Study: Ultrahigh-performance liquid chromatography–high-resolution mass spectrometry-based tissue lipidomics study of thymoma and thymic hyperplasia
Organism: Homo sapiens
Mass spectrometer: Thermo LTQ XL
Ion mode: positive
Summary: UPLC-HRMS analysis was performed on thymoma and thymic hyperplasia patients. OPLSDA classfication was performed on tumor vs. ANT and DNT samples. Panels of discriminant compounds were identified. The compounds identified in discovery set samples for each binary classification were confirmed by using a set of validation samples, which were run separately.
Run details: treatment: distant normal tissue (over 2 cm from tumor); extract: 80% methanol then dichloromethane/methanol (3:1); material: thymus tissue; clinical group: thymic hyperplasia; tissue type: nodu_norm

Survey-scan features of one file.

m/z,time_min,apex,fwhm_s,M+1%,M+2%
799.677,16.42,1.8e4,6,71,-
1144.365,16.42,1.7e4,10,-,-
384.303,16.42,4.3e3,6,-,-
841.668,16.43,3.5e4,8,45,-
198.131,16.43,2.1e4,37,-,-
820.697,16.43,9.8e3,5,-,-
199.997,16.43,9.4e3,6,-,-
315.535,16.43,4.4e3,6,-,-
846.828,16.45,1.5e4,6,-,-
850.783,16.45,1.5e4,10,-,-
846.681,16.45,1.5e4,5,-,-
846.696,16.45,1.3e4,5,-,-
296.259,16.45,4.6e3,23,-,-
121.126,16.45,3.7e3,7,-,-
384.371,16.46,1.1e4,28,-,-
211.692,16.46,1.0e4,11,-,-
881.765,16.46,9.2e3,4,-,-
1145.367,16.46,8.8e3,11,-,-
877.793,16.46,7.8e3,5,-,-
872.832,16.48,3.5e4,9,-,-
872.912,16.48,2.5e4,10,42,-
872.674,16.48,1.8e4,12,-,-
966.343,16.48,1.4e4,4,-,-
1142.367,16.48,1.2e4,10,105,-
139.058,16.48,1.2e4,4,-,-
1187.052,16.48,9.4e3,6,67,-
198.048,16.48,8.2e3,10,-,-
368.425,16.48,6.2e3,43,-,-
873.710,16.49,2.9e4,8,-,-
873.897,16.49,1.9e4,8,-,-
847.732,16.49,1.8e4,12,31,-
1043.837,16.49,1.4e4,13,96,-
899.692,16.49,1.3e4,7,-,-
198.131,16.49,1.3e4,8,-,-
872.564,16.49,1.3e4,4,246,-
856.744,16.49,1.1e4,11,-,-
770.713,16.49,1.1e4,15,-,-
820.701,16.49,1.0e4,9,-,-
873.619,16.49,9.9e3,8,-,-
911.786,16.49,9.7e3,8,-,-
453.387,16.49,8.7e3,13,-,-
132.065,16.49,8.0e3,14,-,-
752.749,16.49,7.9e3,10,-,-
175.163,16.49,7.3e3,23,-,-
221.412,16.49,6.7e3,6,-,-
283.451,16.49,5.6e3,6,-,-
198.129,16.51,4.0e4,8,-,-
218.196,16.51,3.3e4,8,21,-
873.682,16.51,2.5e4,4,-,-
200.003,16.51,2.2e4,15,-,-
224.699,16.51,2.1e4,9,-,-
914.790,16.51,1.9e4,13,58,110
894.811,16.51,1.9e4,11,66,-
956.863,16.51,1.7e4,8,73,-
218.446,16.51,1.7e4,10,-,-
429.487,16.51,1.7e4,4,-,-
432.237,16.51,1.2e4,14,-,-
618.461,16.51,1.1e4,4,-,-
224.950,16.51,1.1e4,8,-,-
241.588,16.51,9.9e3,4,-,-
929.836,16.51,9.6e3,9,-,-
426.320,16.51,8.4e3,10,-,-
218.321,16.51,7.3e3,5,-,-
198.209,16.51,7.2e3,9,-,-
792.506,16.51,7.0e3,8,-,-
505.436,16.51,6.9e3,6,-,-
920.826,16.52,2.3e4,38,-,-
338.330,16.52,2.1e4,16,-,-
846.718,16.52,2.0e4,11,-,-
940.808,16.52,1.6e4,10,58,-
974.815,16.52,1.4e4,20,57,-
873.015,16.52,1.0e4,5,-,-
946.841,16.52,8.9e3,36,-,-
873.606,16.52,7.7e3,5,144,-
111.055,16.52,5.8e3,11,-,-
229.199,16.52,5.2e3,8,-,-
384.337,16.54,2.4e4,20,-,-
872.865,16.54,2.3e4,7,54,-
873.690,16.54,1.8e4,8,-,-
873.842,16.54,1.6e4,9,-,-
898.707,16.54,1.5e4,6,81,-
200.006,16.54,1.1e4,6,-,-
718.537,16.54,8.2e3,34,-,-
922.827,16.54,7.0e3,8,-,-
788.543,16.54,6.0e3,31,-,-
942.812,16.55,2.0e4,8,45,-
898.885,16.55,1.3e4,11,89,-
910.783,16.55,1.2e4,13,-,-
873.634,16.55,1.0e4,10,-,-
114.091,16.55,1.0e4,7,-,-
445.399,16.55,9.7e3,16,-,-
936.799,16.55,5.5e3,6,-,-
320.975,16.55,4.6e3,8,-,-
872.716,16.57,2.5e4,7,-,-
174.128,16.57,7.0e3,11,-,-
158.964,16.57,6.4e3,5,-,-
926.836,16.58,2.1e4,5,-,-
250.956,16.58,1.1e4,7,-,-
455.420,16.58,1.1e4,8,-,-
384.326,16.58,9.4e3,12,-,-
213.005,16.58,8.5e3,8,-,-
384.314,16.58,7.4e3,7,-,-
275.278,16.58,5.5e3,11,-,-
172.153,16.58,4.8e3,10,-,-
102.981,16.60,1.2e4,14,-,-
268.076,16.60,1.1e4,15,-,-
708.511,16.60,9.0e3,11,-,-
940.825,16.60,8.3e3,7,-,-
1069.853,16.60,8.0e3,5,-,-
855.752,16.60,6.7e3,5,-,-
914.813,16.61,2.1e4,14,53,-
810.744,16.61,1.9e4,14,-,-
889.804,16.61,1.3e4,6,-,-
865.727,16.61,8.9e3,7,-,-
141.113,16.61,8.6e3,9,-,-
616.077,16.61,6.0e3,9,-,-
840.712,16.61,5.9e3,8,-,-
601.067,16.61,5.5e3,6,-,-
265.143,16.61,5.2e3,7,-,-
275.212,16.61,4.0e3,12,-,-
921.720,16.63,2.6e4,14,-,-
945.730,16.63,2.6e4,9,71,23
978.847,16.63,1.6e4,25,51,-
339.333,16.63,9.8e3,13,-,-
135.003,16.63,7.4e3,10,-,-
829.670,16.63,5.5e3,5,-,-
450.317,16.63,5.3e3,7,-,-
195.123,16.63,5.2e3,9,-,-
408.335,16.63,4.5e3,6,-,-
102.869,16.64,5.0e4,8,-,-
899.821,16.64,2.2e4,6,-,-
976.832,16.64,1.6e4,9,74,-
956.773,16.64,1.1e4,5,-,-
866.729,16.64,9.1e3,5,-,-
955.770,16.64,9.1e3,5,-,-
237.113,16.64,7.6e3,23,-,-
324.217,16.64,5.6e3,9,-,-
881.697,16.64,5.4e3,6,-,-
893.084,16.64,5.0e3,5,-,-
471.451,16.64,4.6e3,5,-,-
144.065,16.64,4.4e3,5,-,-
912.799,16.66,2.6e4,14,84,-
891.741,16.66,7.9e3,7,-,-
971.744,16.66,7.4e3,6,-,-
855.686,16.66,6.1e3,6,-,-
100.075,16.66,5.8e3,11,-,-
109.076,16.66,5.4e3,6,-,-
948.856,16.66,3.9e3,5,-,-
929.755,16.67,3.9e4,10,62,26
813.694,16.67,8.1e3,9,54,-
839.710,16.67,7.3e3,9,-,-
166.087,16.67,5.2e3,8,-,-
238.095,16.67,5.2e3,6,-,-
863.790,16.69,8.7e3,11,-,-
486.470,16.69,6.7e3,12,-,-
138.091,16.69,6.1e3,9,-,-
180.102,16.71,6.0e3,11,-,-
791.676,16.71,5.7e3,5,-,-
869.700,16.72,3.9e4,17,-,-
827.709,16.74,3.0e4,6,-,-
900.709,16.74,2.6e4,12,-,-
848.688,16.74,2.0e4,8,-,-
843.685,16.74,1.8e4,11,54,-
198.126,16.75,4.3e4,7,-,-
848.734,16.75,3.9e4,11,62,-
849.805,16.75,3.9e4,9,-,-
848.829,16.75,2.0e4,8,64,-
901.868,16.75,1.8e4,13,-,-
875.032,16.75,1.8e4,7,-,-
877.819,16.77,4.0e4,6,-,-
199.999,16.77,2.6e4,9,-,-
872.798,16.77,2.3e4,5,-,-
799.991,16.77,2.0e4,15,-,-
338.333,16.77,1.9e4,13,-,-
874.547,16.77,1.9e4,6,-,-
919.814,16.77,1.8e4,9,-,-
212.196,16.77,1.4e4,10,-,-
218.825,16.77,1.2e4,9,-,-
383.335,16.77,1.1e4,13,-,-
844.685,16.77,1.0e4,12,-,-
221.916,16.77,9.0e3,8,-,-
1019.840,16.77,8.0e3,4,-,-
158.081,16.77,6.9e3,8,-,-
218.700,16.78,4.7e4,8,22,-
875.929,16.78,2.9e4,6,-,-
225.203,16.78,2.7e4,8,-,-
875.907,16.78,2.4e4,7,-,-
218.950,16.78,2.4e4,10,-,-
874.538,16.78,2.3e4,5,216,-
822.734,16.78,2.0e4,12,-,-
1045.852,16.78,1.6e4,17,104,-
875.614,16.78,1.6e4,9,80,-
198.209,16.78,1.3e4,9,-,-
601.451,16.78,1.3e4,12,-,-
241.588,16.78,1.3e4,8,-,-
225.454,16.78,1.2e4,9,-,-
198.048,16.78,1.1e4,13,-,-
315.543,16.78,1.1e4,9,-,-
601.483,16.78,9.6e3,4,-,-
524.642,16.78,9.3e3,16,-,-
